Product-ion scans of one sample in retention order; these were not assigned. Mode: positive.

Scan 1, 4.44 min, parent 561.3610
(122.036 2), (164.113 3), (188.102 2), (227.128 3), (275.129 2), (281.161 2), (293.226 2), (295.157 2), (304.126 2), (320.669 2), (326.215 2), (343.660 2), (345.198 3), (347.224 2), (379.317 2), (392.659 2), (394.229 2), (396.321 2), (419.253 2), (445.256 2), (447.266 2), (505.315 3), (525.329 3), (543.279 2), (546.342 3), (559.209 2), (559.325 12), (561.361 100)

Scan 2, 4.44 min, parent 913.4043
(227.057 5), (295.169 8), (357.142 5), (410.330 6), (415.208 10), (419.318 4), (431.166 5), (441.198 6), (463.262 7), (523.296 5), (552.245 5), (562.277 5), (598.218 6), (700.321 5), (705.419 5), (733.338 5), (797.319 5), (854.390 6), (855.391 5), (880.535 5), (894.496 5), (909.478 7), (909.534 8), (910.037 5), (911.504 7), (911.597 7), (911.847 4), (913.403 100)

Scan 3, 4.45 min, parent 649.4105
(89.057 3), (97.096 2), (333.158 4), (333.213 6), (335.176 3), (335.220 5), (337.105 99), (337.240 15), (338.110 15), (338.244 2), (339.083 2), (377.192 2), (475.232 2), (646.404 2), (647.340 12), (647.398 5), (649.414 100)

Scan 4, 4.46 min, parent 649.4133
(135.078 2), (247.201 2), (335.217 5), (337.104 100), (338.109 11), (357.140 2), (616.360 2), (646.370 2), (647.347 3), (647.415 7), (649.414 77)

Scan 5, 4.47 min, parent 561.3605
(177.092 1), (178.193 2), (227.128 1), (232.131 2), (265.143 1), (276.951 1), (293.144 1), (293.212 1), (303.180 1), (331.214 1), (345.209 4), (346.206 2), (349.203 1), (359.225 1), (361.217 2), (371.190 1), (373.230 1), (393.112 2), (402.239 1), (403.243 2), (462.382 1), (465.339 1), (477.294 2), (505.310 3), (525.446 1), (528.306 2), (559.327 6), (561.361 100)

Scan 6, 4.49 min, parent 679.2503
(163.076 3), (335.221 6), (337.105 100), (338.107 20), (365.136 70), (366.140 19), (507.749 3), (676.395 5), (676.903 4), (677.412 3)

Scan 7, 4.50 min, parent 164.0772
(79.044 2), (105.030 100), (106.033 7), (164.077 27)

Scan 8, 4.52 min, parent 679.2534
(89.053 5), (133.083 5), (155.098 3), (171.101 2), (177.110 5), (209.109 2), (247.206 2), (337.105 100), (338.109 26), (339.107 3), (365.137 89), (366.136 17), (379.130 2), (380.115 2), (676.403 9), (676.912 6), (677.414 6)

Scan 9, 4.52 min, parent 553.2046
(89.055 3), (101.056 1), (149.058 36), (150.061 3), (155.099 2), (177.111 3), (193.085 10), (218.125 1), (221.083 3), (227.186 2), (245.143 2), (293.223 2), (333.102 2), (341.104 3), (379.110 2), (382.317 1), (471.249 3), (519.333 2), (549.820 3), (550.331 5), (550.381 2), (550.570 1), (551.235 2), (551.313 7), (551.355 4), (551.569 5), (551.644 4), (553.206 100)

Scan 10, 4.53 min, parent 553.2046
(124.075 1), (133.082 2), (144.075 1), (149.058 3), (151.069 1), (155.096 1), (165.089 1), (177.108 2), (193.087 1), (194.088 1), (199.114 1), (221.117 1), (232.127 1), (254.143 1), (333.094 8), (334.106 1), (367.164 1), (407.207 1), (499.303 1), (539.294 1), (550.069 2), (550.303 1), (550.334 1), (550.370 1), (551.324 15), (551.570 3), (551.662 2), (553.205 100)

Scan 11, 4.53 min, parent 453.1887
(95.044 1), (111.082 2), (127.134 1), (133.084 3), (145.117 2), (163.132 1), (165.089 1), (201.096 1), (217.122 2), (259.135 1), (263.228 1), (291.188 1), (317.199 1), (339.118 1), (342.107 2), (360.146 1), (397.294 1), (401.060 1), (417.299 2), (430.215 1), (435.216 1), (437.340 3), (438.354 2), (450.329 1), (451.174 4), (451.305 2), (451.349 1), (453.188 100)

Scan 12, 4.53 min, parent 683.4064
(89.055 6), (102.068 3), (124.080 3), (133.082 10), (166.090 4), (177.112 3), (188.105 3), (210.109 3), (221.138 4), (232.130 3), (247.206 4), (254.142 6), (276.155 2), (291.234 3), (333.244 3), (337.106 9), (338.108 4), (365.139 8), (366.140 4), (676.083 2), (679.458 7), (680.413 4), (680.463 14), (681.380 7), (681.410 7), (681.461 7), (681.743 15), (683.399 100)

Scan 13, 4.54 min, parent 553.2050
(87.041 1), (89.055 2), (127.146 1), (133.085 2), (144.077 1), (146.093 1), (149.052 1), (166.092 1), (177.112 2), (188.100 1), (265.174 1), (293.213 1), (321.237 1), (333.096 3), (334.098 1), (388.307 1), (389.312 1), (431.167 2), (451.237 1), (549.652 1), (550.325 2), (550.387 1), (550.564 1), (550.978 1), (551.318 14), (551.572 1), (551.656 8), (553.205 100)

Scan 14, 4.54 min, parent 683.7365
(89.054 6), (133.083 6), (144.074 2), (166.088 5), (175.094 2), (177.112 7), (188.103 3), (221.137 3), (232.128 2), (243.140 2), (291.230 3), (311.197 2), (337.105 7), (338.105 7), (363.178 2), (365.138 9), (366.140 14), (367.145 4), (407.200 2), (451.234 4), (676.068 2), (680.354 2), (680.463 7), (681.391 10), (681.461 5), (681.740 17), (682.082 15), (683.734 100)

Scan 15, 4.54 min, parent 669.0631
(89.054 1), (124.079 2), (127.143 2), (133.083 8), (144.076 2), (155.096 3), (166.087 4), (175.095 2), (177.110 6), (178.116 1), (188.100 4), (210.114 3), (221.137 3), (232.129 3), (247.204 4), (254.139 2), (265.161 2), (291.230 2), (311.204 3), (323.851 2), (333.216 2), (407.201 2), (451.231 2), (666.428 2), (666.713 6), (667.062 13), (667.405 13), (669.059 100)

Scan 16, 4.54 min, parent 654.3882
(87.041 2), (89.056 5), (102.064 3), (133.083 8), (144.074 3), (177.112 7), (188.101 5), (210.116 3), (232.136 2), (265.165 3), (287.171 2), (291.230 4), (333.214 3), (335.166 6), (337.108 2), (353.179 8), (354.182 2), (363.184 2), (365.133 4), (377.238 2), (451.227 2), (637.363 2), (646.719 3), (651.411 2), (652.047 7), (652.391 17), (652.732 9), (654.383 100)

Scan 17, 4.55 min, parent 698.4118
(101.055 6), (133.083 18), (144.075 7), (163.073 20), (177.110 9), (188.102 7), (247.206 5), (291.236 5), (311.055 4), (333.211 7), (335.169 17), (336.167 6), (353.179 14), (354.180 5), (355.233 4), (399.182 5), (407.205 4), (639.316 5), (677.311 13), (678.314 6), (690.738 5), (695.311 15), (695.424 5), (696.067 8), (696.326 7), (696.417 31), (696.765 18), (698.412 100)

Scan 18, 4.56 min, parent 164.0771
(105.030 100), (106.034 15), (164.077 31)

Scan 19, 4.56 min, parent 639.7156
(85.097 4), (87.041 4), (89.054 10), (121.063 2), (133.083 15), (144.076 5), (155.098 3), (163.073 15), (165.090 3), (166.087 4), (177.113 10), (188.101 5), (210.115 3), (221.140 6), (232.129 3), (243.154 3), (247.204 2), (254.142 4), (291.235 3), (311.703 3), (495.259 3), (632.383 3), (636.441 7), (637.366 13), (637.443 5), (637.711 14), (638.045 9), (639.709 100)

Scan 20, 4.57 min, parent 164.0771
(105.030 100), (106.033 12), (164.077 32)

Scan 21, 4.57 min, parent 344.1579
(105.030 15), (163.074 100), (164.077 10)

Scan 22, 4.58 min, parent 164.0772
(105.030 100), (106.034 12), (164.077 30)

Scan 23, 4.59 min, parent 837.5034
(89.054 2), (117.088 1), (131.067 1), (133.082 4), (165.090 1), (166.090 1), (175.095 1), (177.110 4), (188.103 1), (199.124 1), (210.117 1), (221.137 2), (243.154 1), (247.205 1), (265.164 1), (291.233 3), (292.238 1), (309.192 1), (355.229 1), (397.247 1), (451.232 1), (804.499 1), (805.001 1), (826.505 1), (834.490 4), (835.020 11), (835.521 12), (837.500 100)

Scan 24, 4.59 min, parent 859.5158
(89.055 4), (133.083 6), (144.077 2), (165.092 1), (166.090 1), (177.111 2), (188.101 2), (199.119 1), (221.138 1), (247.208 1), (265.165 1), (276.154 1), (289.195 1), (291.232 2), (309.189 1), (335.259 2), (451.228 1), (495.261 1), (573.349 1), (826.498 3), (827.009 3), (827.516 1), (855.571 1), (856.506 3), (856.570 1), (857.027 14), (857.537 12), (859.513 100)

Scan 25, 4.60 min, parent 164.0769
(105.030 100), (106.033 11), (164.077 31)

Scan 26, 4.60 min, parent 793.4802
(87.040 2), (89.055 4), (117.087 1), (124.078 1), (131.065 2), (133.084 8), (144.075 1), (146.092 1), (155.098 2), (166.091 2), (175.094 1), (177.110 5), (188.103 1), (199.124 1), (219.122 1), (221.139 3), (243.151 2), (247.204 2), (265.164 2), (291.232 3), (335.257 1), (451.227 1), (760.971 1), (782.981 1), (790.466 7), (790.990 13), (791.494 11), (793.473 100)

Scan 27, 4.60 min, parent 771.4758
(87.039 11), (89.055 27), (121.061 8), (124.077 12), (127.145 11), (131.067 15), (133.083 69), (134.087 7), (155.097 13), (166.089 8), (175.095 13), (177.111 58), (178.115 8), (188.100 13), (199.125 23), (219.121 10), (221.139 27), (243.151 22), (247.206 20), (265.165 19), (291.231 26), (309.192 10), (335.257 8), (427.108 8), (760.964 7), (768.453 45), (768.979 100), (769.482 85)

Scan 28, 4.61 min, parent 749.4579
(87.040 2), (89.055 5), (121.062 2), (124.080 1), (131.067 1), (133.083 11), (155.097 2), (165.089 1), (166.089 2), (168.106 1), (175.098 2), (177.111 8), (188.102 1), (199.126 2), (209.120 1), (221.139 5), (243.151 2), (247.206 3), (265.166 3), (291.233 4), (309.190 2), (335.261 2), (716.944 1), (738.463 1), (746.438 5), (746.964 16), (747.467 10), (749.448 100)

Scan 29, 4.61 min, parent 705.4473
(365.137 100), (366.140 19)

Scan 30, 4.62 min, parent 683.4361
(85.097 11), (87.039 16), (89.056 56), (102.064 11), (121.062 17), (124.078 23), (127.145 9), (131.068 12), (133.084 100), (134.087 9), (146.091 15), (155.096 26), (165.090 18), (175.096 12), (177.110 82), (199.124 34), (209.115 13), (221.138 54), (243.150 31), (247.204 27), (265.165 24), (291.232 39), (292.237 10), (335.255 11), (365.136 12), (680.403 31), (680.924 32), (681.435 31)

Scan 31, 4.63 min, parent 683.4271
(85.096 13), (87.039 17), (89.055 53), (121.061 14), (127.146 13), (131.068 12), (133.083 100), (146.092 11), (155.097 34), (165.089 17), (166.091 10), (175.095 12), (177.111 100), (199.125 41), (221.138 70), (243.152 38), (247.205 25), (265.164 31), (287.178 10), (291.232 43), (292.236 10), (309.193 10), (335.260 12), (365.135 11), (672.416 12), (680.401 37), (680.926 98), (681.432 86)

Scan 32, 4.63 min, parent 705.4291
(89.056 4), (133.083 9), (177.110 6), (199.125 2), (221.139 3), (243.154 2), (247.206 2), (265.166 2), (291.231 3), (365.137 85), (366.140 16), (702.415 3), (702.942 9), (703.441 7), (705.422 100)

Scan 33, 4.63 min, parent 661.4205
(85.097 11), (87.039 23), (89.056 53), (102.063 11), (121.061 17), (124.078 20), (131.068 14), (133.083 100), (146.093 15), (155.098 26), (165.090 26), (166.089 10), (175.095 12), (177.112 69), (199.126 30), (209.118 12), (221.139 49), (243.152 27), (247.205 36), (265.165 34), (291.233 45), (292.239 10), (309.193 11), (365.136 43), (650.404 9), (658.392 25), (658.917 56), (659.416 36)

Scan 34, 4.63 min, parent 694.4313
(85.097 19), (89.056 53), (131.067 13), (133.083 100), (144.075 25), (165.089 13), (166.089 33), (177.111 46), (188.101 39), (210.117 27), (221.139 28), (232.129 23), (247.204 33), (254.144 32), (276.156 36), (289.188 13), (291.234 51), (298.170 14), (311.201 28), (333.217 30), (355.231 26), (407.206 27), (451.228 22), (495.259 21), (631.363 13), (691.396 36), (691.899 30), (692.399 20)

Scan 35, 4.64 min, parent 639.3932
(85.097 13), (87.039 12), (89.055 66), (121.061 18), (124.078 11), (133.083 100), (144.076 12), (146.091 16), (147.078 10), (155.097 24), (165.090 17), (166.089 12), (177.111 94), (188.101 12), (199.125 42), (209.118 9), (221.139 41), (243.152 33), (247.206 30), (265.165 20), (291.231 44), (292.235 12), (451.231 10), (628.389 17), (628.889 10), (636.374 47), (636.901 80), (637.404 61)

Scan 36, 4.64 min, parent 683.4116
(85.097 1), (87.039 1), (89.056 3), (124.079 1), (131.067 1), (133.083 6), (144.074 1), (146.092 1), (155.097 1), (165.090 1), (166.088 1), (177.111 5), (199.126 1), (210.118 1), (221.138 3), (243.150 1), (247.205 2), (254.140 1), (265.165 2), (291.233 3), (292.238 1), (451.230 1), (672.418 1), (672.920 1), (680.403 2), (680.929 7), (681.433 6), (683.409 100)

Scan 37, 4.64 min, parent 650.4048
(85.097 35), (89.055 86), (133.084 100), (144.074 59), (165.089 25), (166.090 57), (177.112 92), (188.102 54), (210.117 47), (221.139 26), (232.126 38), (247.206 38), (254.143 56), (289.188 25), (291.232 62), (311.205 23), (333.216 56), (335.167 23), (335.258 22), (337.107 28), (355.735 21), (407.203 24), (451.234 40), (452.233 19), (495.260 33), (647.370 73), (647.869 35), (648.376 37)

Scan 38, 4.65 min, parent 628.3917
(85.096 22), (87.039 14), (89.056 57), (133.083 100), (144.076 26), (165.090 18), (166.088 42), (175.096 15), (177.111 55), (188.103 23), (210.117 36), (221.137 19), (232.128 37), (247.206 39), (254.143 29), (276.156 19), (289.188 15), (291.233 36), (311.204 22), (333.217 26), (355.230 18), (407.202 29), (451.231 27), (495.256 21), (625.354 36), (625.859 16), (626.355 17), (628.390 20)

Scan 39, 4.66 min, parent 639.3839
(85.096 1), (87.040 1), (89.055 3), (121.063 1), (124.079 1), (127.144 1), (133.083 5), (144.075 1), (155.097 1), (165.091 1), (166.088 1), (177.111 5), (188.100 1), (199.125 2), (210.116 1), (221.136 2), (243.152 1), (247.207 1), (254.142 1), (265.166 1), (291.232 3), (335.259 1), (628.391 1), (628.899 1), (636.374 2), (636.901 5), (637.403 5), (639.383 100)

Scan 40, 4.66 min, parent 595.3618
(85.096 1), (87.039 1), (89.056 3), (102.065 1), (121.062 2), (124.077 1), (133.083 7), (144.073 1), (146.093 1), (155.097 1), (165.089 2), (166.088 1), (177.112 4), (199.125 1), (209.115 1), (210.117 1), (221.138 2), (243.152 1), (247.205 2), (265.163 1), (291.232 2), (292.235 1), (451.230 1), (584.367 1), (592.349 3), (592.869 3), (593.378 3), (595.356 100)

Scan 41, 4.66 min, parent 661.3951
(85.096 1), (87.040 2), (89.054 3), (102.065 1), (131.067 1), (133.083 8), (144.074 1), (177.112 4), (188.100 1), (199.127 1), (221.139 3), (232.131 1), (243.153 2), (247.207 1), (254.144 1), (265.167 1), (276.161 1), (291.231 2), (365.133 2), (451.231 1), (628.894 1), (650.400 1), (650.912 1), (658.386 2), (658.727 1), (658.919 6), (659.420 6), (661.396 100)

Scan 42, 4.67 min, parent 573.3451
(85.096 2), (87.040 1), (89.056 4), (102.063 1), (121.062 2), (124.078 1), (131.067 1), (133.083 7), (155.097 3), (165.088 1), (166.090 2), (177.111 5), (199.123 3), (221.139 2), (243.151 1), (247.207 2), (254.145 1), (265.164 1), (291.232 2), (499.278 1), (562.352 2), (562.859 1), (570.334 3), (570.669 1), (570.858 3), (571.005 1), (571.366 4), (573.343 100)

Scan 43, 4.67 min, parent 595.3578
(85.096 1), (87.040 1), (89.056 4), (102.065 1), (121.061 1), (124.078 1), (131.066 1), (133.084 9), (144.076 1), (155.097 2), (165.090 2), (166.088 2), (175.092 1), (177.111 6), (188.105 1), (199.126 3), (221.138 2), (243.151 1), (247.204 2), (265.164 1), (276.155 1), (291.232 3), (584.369 1), (584.872 1), (592.347 3), (592.875 3), (593.378 5), (595.356 100)

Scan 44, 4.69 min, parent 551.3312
(85.095 2), (89.056 5), (102.063 2), (121.060 1), (124.079 1), (131.069 1), (133.083 8), (146.091 1), (155.098 2), (165.090 2), (166.090 3), (177.111 5), (188.103 2), (199.123 1), (210.117 2), (221.136 2), (227.199 5), (247.208 3), (265.161 1), (291.233 2), (407.202 1), (451.230 2), (540.338 2), (548.325 3), (548.396 1), (548.822 3), (549.346 4), (551.330 100)

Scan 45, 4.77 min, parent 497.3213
(80.048 1), (85.096 2), (89.055 8), (99.113 2), (113.128 2), (124.080 1), (133.083 11), (134.087 1), (144.073 1), (155.098 2), (166.090 1), (177.111 7), (188.102 1), (199.126 1), (210.116 1), (221.139 1), (243.151 1), (265.166 1), (301.275 1), (309.187 1), (327.202 3), (395.225 1), (486.328 2), (494.312 3), (494.815 2), (495.311 1), (495.392 4), (497.320 100)

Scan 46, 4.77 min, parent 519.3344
(133.083 3), (517.372 100), (519.333 39)

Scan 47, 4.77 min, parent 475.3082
(133.083 3), (177.109 2), (472.300 2), (473.346 100), (475.307 44)

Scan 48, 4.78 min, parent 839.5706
(133.082 1), (818.593 1), (835.619 1), (836.486 1), (836.626 1), (837.554 1), (839.570 100)

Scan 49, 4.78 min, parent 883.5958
(879.647 2), (880.641 1), (881.590 1), (881.651 1), (883.596 100)

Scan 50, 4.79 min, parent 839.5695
(133.084 1), (835.616 1), (836.624 1), (837.546 1), (839.569 100)

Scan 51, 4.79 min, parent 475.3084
(89.055 4), (133.084 4), (177.112 3), (472.296 2), (473.345 100), (475.307 64)

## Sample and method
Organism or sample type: Homo sapiens
MS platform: maXis
Study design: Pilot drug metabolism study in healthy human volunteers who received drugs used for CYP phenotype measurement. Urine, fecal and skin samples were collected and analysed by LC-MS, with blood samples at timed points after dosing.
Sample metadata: clinical group: healthy; material: skin
Project: DrugMetabolism
Tags: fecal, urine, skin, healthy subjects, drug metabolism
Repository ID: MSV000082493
